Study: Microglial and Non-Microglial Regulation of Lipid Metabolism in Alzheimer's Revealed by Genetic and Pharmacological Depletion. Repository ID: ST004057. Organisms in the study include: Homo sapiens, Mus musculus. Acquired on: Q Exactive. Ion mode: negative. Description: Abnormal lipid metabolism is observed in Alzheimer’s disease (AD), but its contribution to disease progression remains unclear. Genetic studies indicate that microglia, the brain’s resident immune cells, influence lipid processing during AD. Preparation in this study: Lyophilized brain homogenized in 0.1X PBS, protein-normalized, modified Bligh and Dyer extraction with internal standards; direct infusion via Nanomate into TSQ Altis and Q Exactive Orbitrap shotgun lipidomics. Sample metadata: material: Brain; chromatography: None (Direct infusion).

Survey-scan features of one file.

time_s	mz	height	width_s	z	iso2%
179	925.921	3.8e4	3	-	-
179	892.576	3.7e4	2	-	-
179	752.496	3.7e4	6	1	-
179	888.932	3.7e4	3	-	-
179	830.543	3.6e4	3	-	-
179	868.946	3.6e4	3	-	-
179	920.609	3.6e4	3	1	-
179	603.473	3.6e4	2	-	-
179	763.549	3.5e4	3	-	-
179	746.428	3.5e4	3	-	-
179	627.376	3.4e4	3	-	-
179	684.584	3.4e4	3	-	-
179	910.460	3.3e4	2	-	-
179	823.523	3.2e4	3	-	-
179	866.653	3.2e4	3	-	-
179	823.559	3.2e4	2	-	-
179	804.468	3.1e4	3	-	-
179	842.623	3.1e4	3	1	-
179	743.539	3.1e4	5	-	-
179	581.291	3.0e4	9	-	-
179	849.656	3.0e4	3	-	-
179	850.488	3.0e4	3	1	-
179	756.588	2.9e4	3	1	-
179	572.478	2.9e4	3	-	-
179	820.462	2.9e4	2	-	-
179	943.504	2.8e4	2	1	-
179	854.516	2.8e4	2	-	-
179	941.800	2.8e4	3	1	-
179	626.525	2.7e4	2	-	-
179	737.486	2.7e4	3	-	-
179	912.456	2.6e4	3	-	-
179	782.563	2.6e4	2	-	-
179	884.444	2.6e4	3	-	-
179	887.606	2.6e4	4	-	-
179	822.537	2.6e4	4	-	-
179	812.538	2.6e4	7	-	-
179	515.348	2.5e4	4	-	-
179	821.625	2.5e4	3	-	-
179	825.520	2.5e4	2	-	-
179	793.555	2.5e4	4	-	-
179	721.499	2.4e4	5	-	-
179	619.285	2.4e4	4	-	-
179	858.619	2.3e4	3	-	-
179	808.583	2.3e4	6	-	-
179	892.612	2.3e4	6	-	-
179	613.420	2.3e4	2	-	-
179	544.369	2.3e4	3	-	-
179	654.556	2.3e4	3	-	-
179	976.925	2.2e4	3	-	-
179	523.228	2.2e4	4	-	-
179	846.499	2.2e4	2	-	-
179	902.517	2.2e4	3	-	-
179	780.553	2.2e4	3	-	-
179	592.455	2.2e4	2	-	-
179	886.441	2.2e4	5	-	-
179	850.605	2.1e4	3	1	-
179	872.515	2.1e4	3	-	-
179	859.520	2.1e4	6	-	-
179	878.493	2.1e4	3	-	-
179	632.445	2.1e4	3	-	-
179	826.576	2.1e4	3	-	-
179	737.533	2.0e4	2	-	-
179	641.525	1.9e4	3	-	-
179	817.612	1.9e4	4	-	-
179	500.275	1.9e4	2	-	-
179	781.473	1.8e4	4	-	-
179	784.483	1.8e4	3	-	-
179	836.470	1.7e4	4	-	-
179	908.637	1.7e4	7	-	-
179	740.497	1.7e4	6	-	-
179	709.454	1.7e4	6	-	-
179	833.642	1.7e4	6	-	-
179	680.572	1.7e4	3	-	-
179	801.499	1.7e4	5	-	-
180	876.619	2.3e4	4	-	-
180	832.499	2.1e4	3	-	-
180	808.557	1.1e4	11	-	-
180	507.233	9.6e3	15	-	-
180	913.576	7.0e3	4	-	-
182	639.297	6.9e3	20	-	-
183	820.929	3.0e4	2	-	-
183	809.503	2.4e4	3	-	-
183	844.602	1.3e4	3	1	-
183	794.598	1.1e4	3	-	-
183	850.508	1.1e4	5	-	-
183	781.557	1.0e4	7	-	-
183	578.263	9.6e3	8	-	-
183	821.465	8.6e3	6	-	-
183	855.519	8.5e3	3	-	-
183	553.240	8.4e3	7	-	-
183	833.502	7.9e3	5	-	-
183	872.634	7.7e3	4	-	-
183	505.182	7.7e3	6	-	-
183	831.521	7.6e3	4	-	-
183	715.564	7.5e3	6	-	-
183	661.544	7.2e3	5	-	-
183	820.639	7.2e3	6	-	-
183	895.484	6.7e3	4	-	-
183	599.316	6.2e3	10	-	-
183	535.213	6.1e3	7	-	-
